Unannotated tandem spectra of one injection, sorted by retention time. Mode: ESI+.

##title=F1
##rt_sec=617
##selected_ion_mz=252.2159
"M/Z","norm. int."
"57.0340","5"
"59.0497","100"
"60.0530","28"
"73.0649","4"
"87.1009","3"
"98.9840","28"
"117.0908","20"
"130.9660","3"
"148.9760","5"
"183.9224","3"
"228.9224","4"
"229.0354","8"

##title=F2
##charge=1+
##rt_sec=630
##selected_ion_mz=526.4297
"M/Z","norm. int."
"74.0968","18"
"209.1636","5"
"210.1481","5"
"336.2275","6"
"435.3314","58"
"453.3411","100"

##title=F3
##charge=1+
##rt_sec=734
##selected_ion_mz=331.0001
"M/Z","norm. int."
"98.9842","100"
"174.9916","3"
"176.9886","10"

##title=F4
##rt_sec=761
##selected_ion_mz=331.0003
"M/Z","norm. int."
"98.9841","100"
"174.9914","4"
"176.9886","8"
"273.1664","7"

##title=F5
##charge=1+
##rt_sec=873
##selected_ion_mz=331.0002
"M/Z","norm. int."
"98.9842","100"
"174.9908","4"
"176.9884","10"

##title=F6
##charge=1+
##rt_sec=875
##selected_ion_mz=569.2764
"M/Z","norm. int."
"67.9496","4"
"203.8081","3"
"211.1300","7"
"234.1686","3"
"259.0970","6"
"260.1040","28"
"261.1126","33"
"326.2994","3"
"331.1532","100"
"380.1286","7"
"381.1359","38"
"400.4439","3"
"569.2729","28"

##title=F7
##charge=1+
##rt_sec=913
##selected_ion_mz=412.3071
"M/Z","norm. int."
"67.8794","3"
"74.0967","100"
"165.0567","3"
"227.0938","18"
"339.2188","15"

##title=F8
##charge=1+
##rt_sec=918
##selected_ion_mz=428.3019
"M/Z","norm. int."
"57.0705","5"
"71.0860","6"
"74.0964","8"
"93.0005","5"
"165.0569","27"
"183.0681","9"
"227.0945","6"
"270.2589","5"
"271.1198","48"
"277.1823","33"
"321.2085","7"
"339.2201","4"
"383.2442","100"
"423.7071","5"

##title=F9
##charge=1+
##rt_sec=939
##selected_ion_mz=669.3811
"M/Z","norm. int."
"111.0411","8"
"115.0865","8"
"236.1654","6"
"271.1502","9"
"305.1369","8"
"343.2050","7"
"354.2886","6"
"387.2338","67"
"431.2599","87"
"436.2084","29"
"437.2165","47"
"480.2339","23"
"481.2418","65"
"669.3828","100"

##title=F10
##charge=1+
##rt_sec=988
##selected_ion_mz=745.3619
"M/Z","norm. int."
"199.0934","3"
"299.1826","47"
"347.1484","16"
"348.1572","47"
"349.1642","71"
"419.2051","100"
"467.1733","14"
"468.1803","44"
"469.1870","78"
"539.2297","22"
"588.2017","12"
"589.2108","12"
"745.3577","13"

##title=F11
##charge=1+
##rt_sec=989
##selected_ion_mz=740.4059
"M/Z","norm. int."
"71.0859","4"
"86.0964","4"
"87.0265","6"
"89.0420","6"
"89.0598","14"
"103.0209","12"
"105.0372","4"
"121.0316","13"
"139.0427","4"
"147.0468","16"
"184.0724","100"
"217.1614","13"
"397.2198","4"
"723.3788","13"

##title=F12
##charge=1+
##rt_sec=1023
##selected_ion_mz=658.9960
"M/Z","norm. int."
"98.9842","100"
"174.9917","22"
"176.9883","21"
"252.9956","5"

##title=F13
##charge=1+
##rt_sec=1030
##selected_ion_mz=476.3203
"M/Z","norm. int."
"59.0609","18"
"60.0449","5"
"101.0709","100"
"376.2569","4"
"430.1759","48"
"432.1873","4"
"435.1776","5"
"448.1839","31"
"462.1670","44"
"471.2002","5"

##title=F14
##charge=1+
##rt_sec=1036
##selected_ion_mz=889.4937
"M/Z","norm. int."
"149.9926","3"
"175.8435","4"
"271.1510","4"
"519.3116","6"
"563.3370","97"
"611.3024","12"
"612.3123","59"
"613.3204","100"
"683.3586","29"
"732.3331","14"
"733.3419","22"
"822.7725","4"
"886.4639","4"
"889.4808","13"

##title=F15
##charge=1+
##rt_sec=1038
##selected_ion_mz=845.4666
"M/Z","norm. int."
"199.0935","4"
"271.1509","4"
"387.2346","3"
"475.2861","9"
"519.3122","100"
"567.2767","17"
"568.2853","51"
"569.2944","89"
"639.3337","39"
"688.3088","17"
"689.3223","22"
"845.4680","8"

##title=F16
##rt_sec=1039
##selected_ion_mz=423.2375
"M/Z","norm. int."
"57.0704","11"
"71.0858","7"
"89.0599","3"
"93.0005","8"
"105.0368","8"
"121.0314","16"
"139.0416","15"
"320.1696","4"
"377.2608","17"
"378.2639","100"
"423.2329","4"

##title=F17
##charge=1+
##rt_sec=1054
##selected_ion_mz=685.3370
"M/Z","norm. int."
"227.1039","11"
"315.1540","12"
"359.1815","89"
"407.1471","24"
"408.1555","68"
"409.1636","100"
"479.2048","66"
"528.1798","33"
"529.1887","39"
"685.3412","26"

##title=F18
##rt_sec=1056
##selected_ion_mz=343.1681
"M/Z","norm. int."
"77.0057","4"
"93.0004","7"
"121.0315","11"
"167.0826","7"
"180.0901","42"
"204.0730","22"
"205.0811","27"
"211.0794","4"
"218.0890","13"
"240.1021","100"
"265.0941","31"
"307.2252","5"
"333.1559","14"
"343.1689","81"

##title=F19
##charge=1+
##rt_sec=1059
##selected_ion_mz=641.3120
"M/Z","norm. int."
"50.0061","4"
"94.8652","5"
"183.0784","4"
"199.0739","6"
"271.1300","22"
"315.1546","73"
"363.1227","31"
"364.1307","60"
"365.1385","94"
"435.1798","100"
"484.1522","34"
"485.1628","47"
"637.9080","6"
"641.3129","24"

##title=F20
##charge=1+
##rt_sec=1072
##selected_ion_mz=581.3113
"M/Z","norm. int."
"61.9184","4"
"90.8797","4"
"227.1249","4"
"255.1546","45"
"303.1229","28"
"304.1298","57"
"305.1380","100"
"349.1460","25"
"375.1798","83"
"424.1533","25"
"425.1623","57"
"576.3212","4"
"581.3154","48"

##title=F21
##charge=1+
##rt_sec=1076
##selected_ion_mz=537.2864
"M/Z","norm. int."
"211.1301","9"
"250.2782","4"
"259.0964","17"
"260.1035","26"
"261.1117","100"
"262.2522","9"
"263.2549","21"
"331.1534","65"
"349.1457","32"
"380.1279","28"
"381.1346","31"
"409.3466","4"
"533.4268","4"
"537.2878","69"

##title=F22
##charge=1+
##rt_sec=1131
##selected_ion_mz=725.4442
"M/Z","norm. int."
"271.1505","6"
"475.2867","6"
"519.3118","100"
"568.2869","29"
"569.2941","60"
"725.4438","39"

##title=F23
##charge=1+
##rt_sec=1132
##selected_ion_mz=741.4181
"M/Z","norm. int."
"66.9658","8"
"184.0726","82"
"185.0754","12"
"243.0975","5"
"287.1245","3"
"315.1568","3"
"491.2587","6"
"535.2854","100"
"584.2603","35"
"585.2674","67"
"741.4205","30"

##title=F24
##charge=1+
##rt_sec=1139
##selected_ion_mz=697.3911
"M/Z","norm. int."
"359.1793","3"
"447.2337","8"
"491.2596","100"
"540.2346","40"
"541.2419","68"
"697.3915","47"

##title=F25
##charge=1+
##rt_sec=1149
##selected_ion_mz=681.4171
"M/Z","norm. int."
"53.9327","3"
"89.9216","4"
"119.9313","3"
"155.0680","4"
"208.0713","4"
"214.1192","4"
"271.1537","4"
"431.2628","6"
"475.2868","100"
"477.8329","4"
"524.2625","26"
"525.2695","65"
"681.4215","57"

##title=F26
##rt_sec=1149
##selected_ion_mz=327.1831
"M/Z","norm. int."
"98.9841","100"
"174.9914","14"
"224.1158","6"
"327.1820","16"

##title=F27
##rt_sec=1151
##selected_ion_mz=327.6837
"M/Z","norm. int."
"57.0705","3"
"77.0059","8"
"98.9842","93"
"174.9914","8"
"175.9950","3"
"211.1084","38"
"224.1161","77"
"233.0687","7"
"249.1068","34"
"262.1143","4"
"277.0949","7"
"327.6841","100"

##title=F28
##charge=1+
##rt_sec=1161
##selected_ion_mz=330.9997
"M/Z","norm. int."
"98.9842","100"
"174.9914","6"
"176.9883","10"

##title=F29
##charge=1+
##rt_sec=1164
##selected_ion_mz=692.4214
"M/Z","norm. int."
"57.0705","37"
"71.0860","41"
"121.0317","41"
"147.0469","63"
"183.0677","50"
"217.1605","77"
"261.1879","27"
"277.1823","73"
"295.1919","51"
"415.2179","40"
"441.2333","32"
"490.2067","29"
"551.4930","33"
"647.3661","100"

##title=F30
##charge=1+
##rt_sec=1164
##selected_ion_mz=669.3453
"M/Z","norm. int."
"115.0865","57"
"237.0224","11"
"257.0811","10"
"299.1632","17"
"307.0626","18"
"343.1892","52"
"349.1448","19"
"391.1565","20"
"392.1648","29"
"393.1722","82"
"463.2137","100"
"512.1899","29"
"513.1978","46"
"669.3488","45"

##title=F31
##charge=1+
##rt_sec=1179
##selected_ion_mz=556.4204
"M/Z","norm. int."
"74.0967","100"
"89.0598","4"
"277.1827","12"
"383.1357","3"
"483.3348","4"

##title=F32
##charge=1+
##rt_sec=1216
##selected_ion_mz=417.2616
"M/Z","norm. int."
"211.1295","24"
"260.1035","21"
"261.0845","2"
"261.1121","65"
"417.2626","100"

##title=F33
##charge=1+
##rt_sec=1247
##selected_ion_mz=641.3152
"M/Z","norm. int."
"67.8991","4"
"115.0867","5"
"228.1142","14"
"229.0488","4"
"279.0322","8"
"299.1637","33"
"349.1459","39"
"364.1321","7"
"365.1408","33"
"391.1552","5"
"435.1824","100"
"484.1570","30"
"485.1654","63"
"641.3104","64"

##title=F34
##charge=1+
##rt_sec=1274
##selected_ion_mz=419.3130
"M/Z","norm. int."
"57.0705","46"
"67.8918","5"
"67.8969","4"
"67.9001","5"
"71.0860","90"
"85.1013","49"
"149.0228","100"
"155.0098","3"
"167.0335","4"
"313.0166","3"

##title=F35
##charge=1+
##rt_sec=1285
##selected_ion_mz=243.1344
"M/Z","norm. int."
"50.0114","4"
"81.0704","6"
"160.9479","5"
"178.9593","19"
"243.1381","100"

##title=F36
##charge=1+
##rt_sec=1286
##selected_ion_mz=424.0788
"M/Z","norm. int."
"57.0703","5"
"105.0331","4"
"149.0227","100"
"208.9892","5"
"221.9600","58"
"237.0206","12"
"239.9708","33"
"260.3110","3"
"262.9864","9"
"266.9570","15"
"278.0220","23"
"296.0332","13"

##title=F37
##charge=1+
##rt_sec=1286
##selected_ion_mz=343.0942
"M/Z","norm. int."
"67.8917","5"
"93.0366","5"
"149.0476","5"
"235.0630","6"
"253.0738","57"
"271.0836","18"
"276.0902","5"
"279.0527","51"
"297.0633","100"
"302.0680","5"
"302.1414","5"
"320.0781","6"

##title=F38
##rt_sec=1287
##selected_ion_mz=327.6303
"M/Z","norm. int."
"57.0704","72"
"98.9841","100"
"105.0333","12"
"149.0227","8"
"174.9914","8"
"194.9935","13"
"196.9734","3"
"203.9980","15"
"235.0246","20"
"253.0361","21"
"257.0096","6"
"271.0468","7"
"281.0315","3"
"319.0092","22"

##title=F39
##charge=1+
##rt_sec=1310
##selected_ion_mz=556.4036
"M/Z","norm. int."
"71.0859","6"
"74.0967","100"
"121.0313","20"
"139.0417","16"
"217.1606","18"
"251.1662","9"
"277.1836","3"
"353.1777","4"
"371.1899","9"
"483.3149","43"

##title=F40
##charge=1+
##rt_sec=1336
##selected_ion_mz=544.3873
"M/Z","norm. int."
"277.1827","6"
"387.2074","10"
"443.2691","100"
"499.3320","24"

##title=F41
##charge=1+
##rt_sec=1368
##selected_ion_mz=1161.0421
"M/Z","norm. int."
"115.0864","100"
"116.0704","4"
"159.0761","4"
"237.2197","9"
"333.2879","9"
"351.2989","52"
"352.2833","12"
"369.3091","28"
"371.3246","9"
"387.3215","6"
"625.5486","14"

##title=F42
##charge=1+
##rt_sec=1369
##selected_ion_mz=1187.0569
"M/Z","norm. int."
"115.0864","100"
"116.0707","4"
"237.2202","5"
"333.2894","8"
"351.2990","34"
"352.2833","12"
"369.3074","19"
"377.3153","10"
"379.3297","7"
"387.3192","4"
"395.3260","4"
"397.3405","8"
"651.5648","16"

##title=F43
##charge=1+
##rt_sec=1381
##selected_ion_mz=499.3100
"M/Z","norm. int."
"57.0705","8"
"71.0858","7"
"77.0058","7"
"121.0313","4"
"137.0262","9"
"155.0367","3"
"257.0505","5"
"275.0605","100"
"331.1436","4"
"387.1931","20"
"443.2690","53"
"499.3132","6"

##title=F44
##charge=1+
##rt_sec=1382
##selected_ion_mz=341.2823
"M/Z","norm. int."
"75.0263","14"
"81.0700","27"
"85.0650","22"
"93.0367","23"
"95.0857","30"
"109.1010","18"
"135.1164","24"
"147.1161","18"
"159.1158","26"
"161.1319","45"
"175.1475","20"
"213.1624","20"
"323.2726","43"
"341.2869","100"

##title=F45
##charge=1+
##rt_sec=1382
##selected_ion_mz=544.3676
"M/Z","norm. int."
"57.0704","4"
"71.0857","8"
"89.0598","3"
"95.0857","3"
"184.0729","11"
"257.0492","3"
"275.0606","62"
"277.1823","8"
"387.1818","35"
"443.2100","4"
"443.2691","100"
"499.3203","24"
"527.3586","4"
"544.3693","10"

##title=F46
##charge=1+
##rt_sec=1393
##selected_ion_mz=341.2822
"M/Z","norm. int."
"57.0704","14"
"81.0702","23"
"85.0649","20"
"93.0366","16"
"95.0857","28"
"109.1012","19"
"135.1165","30"
"147.1163","27"
"159.1165","28"
"161.1319","49"
"175.1476","17"
"213.1633","24"
"323.2724","35"
"341.2859","100"

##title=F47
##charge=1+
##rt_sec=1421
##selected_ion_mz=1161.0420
"M/Z","norm. int."
"115.0863","100"
"237.2199","8"
"333.2882","11"
"351.2988","50"
"352.2824","15"
"369.3090","29"
"371.3245","7"
"387.3200","4"
"625.5470","15"

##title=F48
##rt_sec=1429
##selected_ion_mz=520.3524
"M/Z","norm. int."
"95.0855","3"
"250.2519","7"
"251.2555","10"
"252.2584","4"
"262.2515","55"
"263.2549","100"
"264.2584","52"
"280.2624","8"
"281.2656","16"
"282.2685","9"
"299.0603","4"
"307.1078","11"
"363.1700","51"
"419.2322","10"

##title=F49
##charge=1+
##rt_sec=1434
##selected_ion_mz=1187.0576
"M/Z","norm. int."
"115.0863","100"
"116.0703","3"
"333.2872","7"
"351.2986","29"
"352.2837","5"
"369.3103","15"
"377.3145","10"
"379.3312","8"
"395.3243","6"
"397.3400","7"
"651.5626","16"

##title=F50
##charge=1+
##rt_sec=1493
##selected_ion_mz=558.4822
"M/Z","norm. int."
"401.2210","6"
"457.2844","63"
"513.3470","18"
"558.4829","100"

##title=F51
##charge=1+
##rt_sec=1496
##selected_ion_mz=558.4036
"M/Z","norm. int."
"401.2208","12"
"457.2847","100"
"513.3468","25"

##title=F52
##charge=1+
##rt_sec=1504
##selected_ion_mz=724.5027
"M/Z","norm. int."
"86.0965","5"
"184.0727","100"
"439.2019","4"
"493.2422","4"
"495.2607","13"
"511.2579","43"
"549.3107","26"
"551.3205","4"
"567.3210","42"
"605.3741","26"
"623.3852","18"
"661.4302","9"

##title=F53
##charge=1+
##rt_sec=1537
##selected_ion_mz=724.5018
"M/Z","norm. int."
"184.0725","100"
"416.2286","4"
"439.2003","12"
"493.2486","20"
"495.2656","27"
"511.2588","89"
"541.3836","6"
"549.3106","73"
"551.3260","17"
"567.3210","76"
"605.3726","73"
"607.3875","5"
"623.3854","27"
"661.4356","36"

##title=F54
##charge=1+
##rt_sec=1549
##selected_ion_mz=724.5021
"M/Z","norm. int."
"86.0965","12"
"184.0726","100"
"439.2020","7"
"455.1948","5"
"493.2474","23"
"495.2645","33"
"511.2589","93"
"549.3101","99"
"551.3255","17"
"567.3211","90"
"605.3724","93"
"623.3840","29"
"652.1682","3"
"661.4338","35"

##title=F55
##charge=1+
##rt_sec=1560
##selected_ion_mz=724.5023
"M/Z","norm. int."
"57.0704","5"
"86.0966","6"
"184.0726","100"
"439.2031","10"
"493.2479","17"
"495.2624","35"
"511.2587","94"
"541.3833","6"
"549.3094","86"
"551.3295","19"
"567.3206","91"
"605.3727","97"
"623.3814","30"
"661.4360","36"

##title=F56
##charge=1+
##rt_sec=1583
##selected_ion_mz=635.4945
"M/Z","norm. int."
"84.0812","5"
"137.0680","75"
"184.0726","100"
"185.0761","18"
"359.2643","4"
"377.2756","17"
"391.2912","6"
"521.4166","24"
"617.4856","3"
"618.4660","6"
"635.4944","39"

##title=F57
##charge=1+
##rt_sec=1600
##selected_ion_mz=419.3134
"M/Z","norm. int."
"57.0705","30"
"71.0859","47"
"85.1014","25"
"149.0227","100"
"169.0848","4"
"279.1928","5"
"293.2100","5"
"307.2257","3"

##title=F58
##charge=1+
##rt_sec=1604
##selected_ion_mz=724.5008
"M/Z","norm. int."
"74.0967","4"
"184.0726","81"
"439.1998","13"
"493.2486","19"
"495.2647","34"
"511.2596","74"
"541.3813","10"
"549.2327","4"
"549.3110","88"
"551.3254","21"
"567.3211","74"
"605.3731","100"
"623.3837","25"
"661.4354","34"

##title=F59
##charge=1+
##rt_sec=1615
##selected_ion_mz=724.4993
"M/Z","norm. int."
"67.8858","4"
"184.0727","100"
"439.2007","7"
"455.1983","6"
"493.2463","25"
"495.2664","29"
"511.2584","67"
"541.3833","11"
"549.3098","87"
"551.3253","16"
"567.3209","65"
"605.3721","83"
"623.3821","22"
"661.4362","34"

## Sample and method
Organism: Polaribacter porphyrae
MS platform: Q Exactive Plus
Preparation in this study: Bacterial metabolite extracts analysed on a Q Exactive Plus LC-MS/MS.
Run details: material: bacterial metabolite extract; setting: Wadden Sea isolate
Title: microbeMASST submission MPI Bremen
